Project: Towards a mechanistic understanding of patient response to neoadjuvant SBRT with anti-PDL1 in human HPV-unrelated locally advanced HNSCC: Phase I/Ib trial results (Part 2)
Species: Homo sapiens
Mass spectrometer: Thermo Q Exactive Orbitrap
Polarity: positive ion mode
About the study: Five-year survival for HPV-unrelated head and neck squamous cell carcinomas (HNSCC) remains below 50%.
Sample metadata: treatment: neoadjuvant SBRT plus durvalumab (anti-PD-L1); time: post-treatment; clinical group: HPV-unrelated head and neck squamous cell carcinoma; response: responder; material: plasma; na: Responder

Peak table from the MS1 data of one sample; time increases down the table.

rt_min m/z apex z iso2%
0.72 75.044 4.5e4 - -
0.73 189.066 4.3e5 1 -
0.73 426.843 3.0e5 - -
0.73 401.994 2.6e5 - -
0.73 300.946 2.0e5 - -
0.73 403.849 1.7e5 - -
0.73 148.063 1.7e5 - -
0.73 633.752 1.7e5 - -
0.73 205.061 9.3e4 - -
0.73 174.042 6.3e4 - -
0.73 571.756 5.6e4 - -
0.73 117.080 4.6e4 - -
0.73 155.798 4.6e4 - -
0.73 187.050 3.4e5 - -
0.73 399.856 1.1e5 - -
0.73 649.809 5.8e4 - -
0.73 112.519 5.3e4 - -
0.74 342.956 3.5e5 1 -
0.74 319.941 1.2e5 - -
0.74 113.060 5.1e4 - -
0.74 625.761 5.8e4 - -
0.74 196.091 4.8e4 - -
0.74 114.073 4.0e4 - -
0.75 146.027 2.7e5 - -
0.75 367.892 2.2e5 - -
0.75 713.757 5.9e4 - -
0.75 118.065 4.2e4 - -
0.75 124.039 3.9e4 - -
0.75 300.201 3.2e4 - -
0.76 377.377 2.7e5 - -
0.76 97.076 1.4e5 - -
0.76 293.910 6.3e4 - -
0.76 106.050 3.2e4 - -
0.76 127.039 3.1e4 - -
0.76 687.829 1.9e5 - -
0.76 375.878 1.1e5 - -
0.76 75.080 7.1e4 - -
0.76 158.154 6.2e4 - -
0.76 228.232 2.7e4 - -
0.76 133.101 2.5e4 - -
0.77 111.039 2.3e5 - -
0.77 717.699 2.1e5 1 -
0.77 716.699 1.2e5 - -
0.77 305.424 5.9e4 - -
0.77 757.726 5.8e4 - -
0.77 249.018 4.9e4 - -
0.77 354.285 4.7e4 - -
0.77 313.925 4.7e4 - -
0.77 101.509 3.6e4 - -
0.77 658.739 2.4e5 - -
0.77 336.944 3.7e4 - -
0.77 102.535 3.4e4 - -
0.78 111.007 9.7e4 - -
0.78 109.521 5.6e4 - -
0.78 166.026 5.1e4 - -
0.78 295.024 4.9e4 - -
0.78 301.141 4.6e4 - -
0.78 304.024 5.8e4 - -
0.78 544.800 4.1e4 - -
0.78 79.018 2.6e4 - -
0.79 763.828 1.1e5 - -
0.79 159.028 4.6e4 - -
0.79 231.993 3.9e4 - -
0.79 431.001 2.9e4 - -
0.79 256.042 3.0e5 - -
0.79 111.522 2.1e5 - -
0.79 120.025 9.8e4 - -
0.79 844.752 7.7e4 - -
0.79 129.102 6.9e4 - -
0.79 90.091 6.3e4 - -
0.79 97.991 5.2e4 - -
0.79 94.065 4.2e4 - -
0.79 232.988 3.1e4 - -
0.80 76.076 4.6e5 - -
0.80 850.767 2.8e5 1 -
0.80 108.023 1.3e5 - -
0.80 107.019 7.9e4 - -
0.80 139.018 7.4e4 - -
0.80 748.697 6.9e4 - -
0.80 147.113 6.2e4 - -
0.80 460.961 4.8e4 - -
0.80 176.953 4.6e4 - -
0.80 107.518 4.4e4 - -
0.80 162.034 3.2e4 - -
0.80 159.084 3.2e4 - -
0.80 85.763 3.0e4 - -
0.81 429.025 4.5e5 - -
0.81 117.102 3.1e5 - -
0.81 134.039 1.8e5 - -
0.81 181.014 1.7e5 - -
0.81 127.979 1.5e5 - -
0.81 216.981 1.5e5 - -
0.81 130.978 1.4e5 - -
0.81 862.723 1.4e5 - -
0.81 689.845 1.2e5 - -
0.81 167.013 1.2e5 - -
0.81 142.991 1.2e5 - -
0.81 106.086 1.2e5 - -
0.81 99.092 1.0e5 - -
0.81 864.722 9.4e4 - -
0.81 174.957 9.3e4 - -
0.81 183.010 8.8e4 - -
0.81 172.956 8.8e4 - -
0.81 264.964 8.5e4 - -
0.81 131.985 7.8e4 - -
0.81 130.988 7.3e4 - -
0.81 148.988 7.0e4 - -
0.81 252.972 6.8e4 - -
0.81 124.956 6.7e4 - -
0.81 175.119 6.5e4 - -
0.81 176.983 5.9e4 - -
0.81 155.003 5.9e4 - -
0.81 133.097 5.2e4 - -
0.81 141.989 4.6e4 - -
0.81 313.034 4.6e4 - -
0.81 258.980 4.6e4 - -
0.81 215.983 4.2e4 - -
0.81 750.693 4.1e4 - -
0.81 153.993 3.9e4 - -
0.81 142.985 3.8e4 - -
0.81 898.696 3.5e4 - -
0.81 199.029 3.2e4 - -
0.81 163.075 2.9e4 - -
0.81 140.996 2.9e5 - -
0.81 172.004 1.7e5 - -
0.81 169.006 1.3e5 - -
0.81 132.957 1.1e5 - -
0.81 210.009 9.2e4 - -
0.81 106.520 8.8e4 - -
0.81 89.071 8.0e4 - -
0.81 183.020 8.0e4 - -
0.81 177.951 7.3e4 - -
0.81 123.532 5.4e4 - -
0.81 96.515 5.1e4 - -
0.81 218.978 5.1e4 - -
0.81 138.995 4.9e4 - -
0.81 342.030 4.6e4 - -
0.81 165.983 4.5e4 - -
0.81 102.013 4.2e4 - -
0.81 152.995 3.9e4 - -
0.81 190.029 3.4e4 - -
0.81 190.050 3.2e4 - -
0.81 103.086 2.8e4 - -
0.82 113.071 1.4e5 - -
0.82 301.003 8.0e4 - -
0.82 145.097 7.9e4 - -
0.82 272.007 7.1e4 - -
0.82 277.972 5.7e4 - -
0.82 140.082 5.3e4 - -
0.82 895.689 5.1e4 - -
0.82 183.029 4.2e4 - -
0.82 132.983 4.1e4 - -
0.82 223.096 3.0e4 - -
0.82 315.079 1.3e5 - -
0.82 462.962 1.1e5 - -
0.82 143.981 9.9e4 - -
0.82 112.519 9.5e4 - -
0.82 430.028 7.3e4 - -
0.82 180.034 7.2e4 - -
0.82 125.972 6.3e4 - -
0.82 387.957 6.2e4 - -
0.82 317.939 5.8e4 - -
0.82 145.990 5.3e4 - -
0.82 72.044 5.3e4 - -
0.82 98.096 5.2e4 - -
0.82 166.018 5.1e4 - -
0.82 451.005 4.9e4 - -
0.82 495.930 4.9e4 - -
0.82 184.026 4.2e4 - -
0.82 228.007 3.2e4 - -
0.82 176.013 3.2e4 - -
0.82 125.964 2.8e4 - -
0.83 342.015 7.1e4 - -
0.83 181.033 5.6e4 - -
0.83 167.017 3.7e4 - -
0.83 233.982 3.7e4 - -
0.83 100.957 3.6e4 - -
0.84 175.955 2.2e5 - -
0.84 168.982 8.5e4 - -
0.84 214.003 8.1e4 - -
0.84 159.013 7.7e4 - -
0.84 322.949 4.7e4 - -
0.84 188.978 3.9e4 - -
0.84 196.045 3.2e4 - -
0.84 346.930 2.9e4 - -
0.84 129.980 5.9e4 - -
0.84 186.993 5.0e4 - -
0.84 183.101 3.3e4 - -
0.85 169.036 1.4e5 - -
0.85 144.997 5.4e4 - -
0.86 325.006 1.2e5 - -
0.86 134.117 9.1e4 - -
0.86 319.014 8.1e4 - -
0.86 321.998 7.2e4 - -
0.86 546.038 5.3e4 - -
0.86 118.967 5.2e4 - -
0.86 526.954 5.0e4 - -
0.86 475.946 4.2e4 - -
0.86 906.866 4.0e4 - -
0.86 117.066 3.7e4 - -
